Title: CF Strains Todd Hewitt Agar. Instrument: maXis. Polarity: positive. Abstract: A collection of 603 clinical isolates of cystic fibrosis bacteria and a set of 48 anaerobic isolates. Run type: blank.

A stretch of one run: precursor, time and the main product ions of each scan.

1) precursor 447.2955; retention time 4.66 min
strong (>30%): 447.296
medium (5-30%): 131.000 149.027 151.080 175.024 203.062 203.946 235.976 246.093 246.988 262.953 263.999 271.142 281.008 294.810 312.956 339.994 352.146

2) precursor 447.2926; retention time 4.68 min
strong (>30%): 447.292
medium (5-30%): 135.005 138.908 149.016 235.100 242.860 242.947 263.956 276.984 284.961 298.034 300.376 304.993 321.788 326.057 341.223 375.203 388.245

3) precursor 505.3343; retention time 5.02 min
strong (>30%): 505.334
medium (5-30%): 46.027 117.092 135.046 149.044 176.064 216.073 233.038 271.990 277.987 306.052 332.216 337.191 353.168 375.032 397.076 447.286 458.263

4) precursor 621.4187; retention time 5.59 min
strong (>30%): 621.412
medium (5-30%): 130.998 137.949 155.079 222.935 333.002 334.168 357.947 408.980 411.880 414.980 436.164 436.197 458.807 469.006 504.919 540.001 600.789

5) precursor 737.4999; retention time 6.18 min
strong (>30%): 737.505
medium (5-30%): 86.096 104.889 131.084 152.015 185.082 218.179 231.085 247.075 248.073 268.113 314.160 327.951 345.902 360.154 488.971 591.404 663.395

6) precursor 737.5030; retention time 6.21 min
strong (>30%): 737.506
medium (5-30%): 135.002 149.010 151.007 175.034 225.890 226.156 251.009 340.261 362.157 371.247 410.284 456.448 477.010 574.671 617.911 623.801 703.317

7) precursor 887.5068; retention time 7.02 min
strong (>30%): 311.262 312.265 325.273
medium (5-30%): 175.032 175.138 202.810 233.175 285.115 326.283 327.289 355.223 403.269 441.007 492.050 570.002 601.259 762.505 798.407

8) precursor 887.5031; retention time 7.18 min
strong (>30%): 311.259 312.263 325.275
medium (5-30%): 86.101 177.169 195.021 195.174 251.243 291.009 311.344 326.278 327.277 339.319 346.838 461.256 523.192 684.180 793.084

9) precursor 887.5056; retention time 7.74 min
strong (>30%): 311.259 325.275
medium (5-30%): 155.020 218.000 247.060 280.169 311.315 312.261 313.329 326.282 447.284 448.279 461.261 493.253 525.030 527.218 549.514 561.923

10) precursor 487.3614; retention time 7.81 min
strong (>30%): 487.362
medium (5-30%): 101.108 148.979 197.117 208.890 215.098 216.927 219.055 238.993 251.028 271.971 275.200 282.974 290.183 303.003 327.192 327.832 386.676

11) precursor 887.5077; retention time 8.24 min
strong (>30%): 311.259 325.274
medium (5-30%): 104.058 115.077 203.121 291.003 292.024 310.209 312.263 313.269 326.280 327.288 340.248 461.267 561.114 561.495 562.481 686.522

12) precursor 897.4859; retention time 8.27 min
strong (>30%): 325.274
medium (5-30%): 205.095 274.976 309.016 312.263 326.283 379.195 440.072 488.800 579.987 587.224 588.243 762.501 779.483 779.688 872.052 893.667 893.765

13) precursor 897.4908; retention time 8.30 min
strong (>30%): 325.274
medium (5-30%): 125.131 206.066 259.009 319.119 328.030 348.998 367.286 434.079 438.884 478.287 487.254 547.945 586.247 656.888 736.485 753.489 875.259

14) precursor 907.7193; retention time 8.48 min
strong (>30%): 465.356 466.357
medium (5-30%): 95.092 138.981 264.855 292.830 312.249 327.284 437.220 437.860 455.981 466.412 467.367 575.009 581.221 657.158 740.517 763.509

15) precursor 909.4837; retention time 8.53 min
strong (>30%): 465.359 466.356
medium (5-30%): 140.075 173.117 326.284 334.096 339.286 432.969 442.715 467.362 467.402 577.548 585.224 586.213 599.236 659.014 753.380 909.494

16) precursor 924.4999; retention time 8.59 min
strong (>30%): 922.010
medium (5-30%): 162.073 168.083 201.063 273.918 274.965 325.270 326.272 430.924 443.959 523.459 530.794 553.515 599.233 601.278 634.987 921.284 921.463

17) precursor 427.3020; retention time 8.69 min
strong (>30%): 427.302
medium (5-30%): 109.104 171.002 184.890 193.201 199.137 259.220 280.851 299.256 311.294 316.118 324.901 357.094 359.208 388.742 410.360 412.316 425.288

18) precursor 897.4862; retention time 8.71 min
strong (>30%): 325.272
medium (5-30%): 135.000 167.138 222.146 311.251 323.838 323.977 325.315 326.282 349.003 353.253 413.204 443.334 506.242 585.211 613.186 737.402 897.484

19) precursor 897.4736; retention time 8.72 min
strong (>30%): 325.273
medium (5-30%): 238.956 284.823 314.269 317.916 325.321 326.273 461.260 538.502 575.496 585.224 588.241 598.852 618.054 642.785 685.802 762.501 897.476

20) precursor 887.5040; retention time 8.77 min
strong (>30%): 311.257 325.273
medium (5-30%): 71.082 95.088 111.117 196.185 243.966 310.106 311.045 312.258 313.276 326.276 327.279 370.787 461.262 462.268 683.757 706.651

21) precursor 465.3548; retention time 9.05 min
strong (>30%): 465.353
medium (5-30%): 112.079 146.028 157.831 162.909 164.930 194.086 195.110 214.250 326.279 353.223 353.261 383.107 403.431 404.206 448.249 463.311 463.351

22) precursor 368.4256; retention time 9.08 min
strong (>30%): 368.427
medium (5-30%): 184.179 184.887 190.119 216.883 324.322 325.926 326.059

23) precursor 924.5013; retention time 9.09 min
strong (>30%): 599.242 922.012
medium (5-30%): 146.981 184.128 204.133 307.995 326.278 397.218 551.499 581.241 591.541 596.888 600.235 601.228 624.783 648.441 730.916 924.508

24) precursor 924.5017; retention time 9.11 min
strong (>30%): 922.008
medium (5-30%): 274.969 325.271 326.276 358.921 513.127 536.626 563.210 566.654 583.381 585.105 592.523 599.231 600.241 601.228 832.410 836.407 924.508

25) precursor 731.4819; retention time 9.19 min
strong (>30%): 184.073
medium (5-30%): 86.094 178.109 185.075 195.004 265.256 326.814 381.906 421.098 602.878 633.000 731.486
weak (<5%): 87.073 98.987 139.107 308.841 538.479 592.525

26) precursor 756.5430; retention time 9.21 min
strong (>30%): 184.074
medium (5-30%): 87.065 99.086 100.085 146.985 178.080 185.084 198.974 313.272 324.153 342.071 388.719 414.770 433.213 524.495 571.481 685.443
weak (<5%): 711.501

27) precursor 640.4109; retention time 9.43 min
strong (>30%): 640.411
medium (5-30%): 145.087 184.884 185.120 200.120 203.124 255.232 258.171 275.959 302.826 337.100 337.980 515.309 533.692 592.032 625.505 637.383 637.557

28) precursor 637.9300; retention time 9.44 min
strong (>30%): 87.042 87.061 117.096 166.091 200.120 203.126 258.164 261.172 287.180 287.692 291.233 319.206 355.035 422.739 605.727 626.126 635.187 635.503

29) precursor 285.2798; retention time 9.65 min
strong (>30%): 146.063 175.066 186.055 188.070
medium (5-30%): 103.079 104.052 110.866 147.069 154.044 169.079 174.055 175.092 176.069 186.080 187.061 189.075 200.067 202.085

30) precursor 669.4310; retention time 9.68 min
strong (>30%): 669.432
medium (5-30%): 87.044 95.092 101.098 108.093 118.092 120.967 125.923 157.121 203.131 229.152 419.008 539.282 575.503 633.015 667.456 667.503 667.651
